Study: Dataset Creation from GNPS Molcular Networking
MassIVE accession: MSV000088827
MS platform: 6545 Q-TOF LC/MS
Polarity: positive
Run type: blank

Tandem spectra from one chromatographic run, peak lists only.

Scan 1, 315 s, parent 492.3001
58.9609 | 8
411.0926 | 7
475.1016 | 8
492.2993 | 100

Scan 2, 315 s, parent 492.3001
140.9614 | 19
181.0740 | 40
199.0892 | 25
211.0732 | 7
212.0146 | 6
240.8783 | 39
241.9737 | 20
265.1003 | 16
296.1805 | 13
319.0568 | 10
349.1313 | 19
409.1040 | 11
474.2873 | 23
492.3004 | 100

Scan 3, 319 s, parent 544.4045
59.0491 | 100
101.0957 | 25
117.0908 | 44
177.1140 | 26
258.9427 | 4
291.2144 | 7
395.2274 | 6
407.2073 | 15
410.1379 | 12
465.3421 | 4
527.3876 | 5

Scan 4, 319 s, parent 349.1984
90.9766 | 25
109.1001 | 60
169.1189 | 33
172.1220 | 82
173.0936 | 88
203.1098 | 13
213.1302 | 20
220.8720 | 45
228.8455 | 63
285.1897 | 23
305.2098 | 100
333.2093 | 22
338.9947 | 68

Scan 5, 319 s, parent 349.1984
100.9923 | 75
109.1011 | 18
121.0637 | 57
123.0792 | 63
133.1035 | 100
135.0822 | 69
156.0874 | 54
175.1161 | 39
191.1097 | 39
196.1201 | 45
198.9089 | 62
210.0969 | 90

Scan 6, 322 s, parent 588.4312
59.0486 | 100
80.0557 | 12
145.0144 | 19
377.9878 | 11
497.0494 | 4

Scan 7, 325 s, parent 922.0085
72.0253 | 17
227.9286 | 4
301.9214 | 17
319.9317 | 25
321.9271 | 9
433.9528 | 11
451.9588 | 9
453.9422 | 25
565.9584 | 10
655.9811 | 4
677.9747 | 17
680.8447 | 15
790.9990 | 21
922.0009 | 100

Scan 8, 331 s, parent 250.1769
55.0537 | 81
117.9023 | 3
188.1428 | 100
204.1365 | 21
209.0960 | 48

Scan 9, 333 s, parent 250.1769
81.0697 | 100
91.0530 | 29
116.9706 | 82
192.9697 | 81
195.0832 | 32

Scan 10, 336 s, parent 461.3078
86.0979 | 42
154.0322 | 37
194.9338 | 25
213.0596 | 6
252.1971 | 23
389.1243 | 41
397.2357 | 52
403.2725 | 13
461.3092 | 100

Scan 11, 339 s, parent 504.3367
99.0457 | 4
174.1271 | 100
175.1305 | 22
182.8140 | 7
247.0762 | 4
326.1207 | 9
333.2272 | 3
347.2462 | 17
348.2662 | 10
349.2509 | 7
392.8265 | 3
470.0708 | 6
472.1060 | 12

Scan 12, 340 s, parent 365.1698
59.0483 | 83
146.9819 | 100
164.9937 | 70
185.0387 | 57
195.0593 | 5
228.1488 | 7
247.0707 | 24
265.0789 | 9
307.1483 | 2
321.1410 | 11
331.1892 | 28
365.1724 | 89
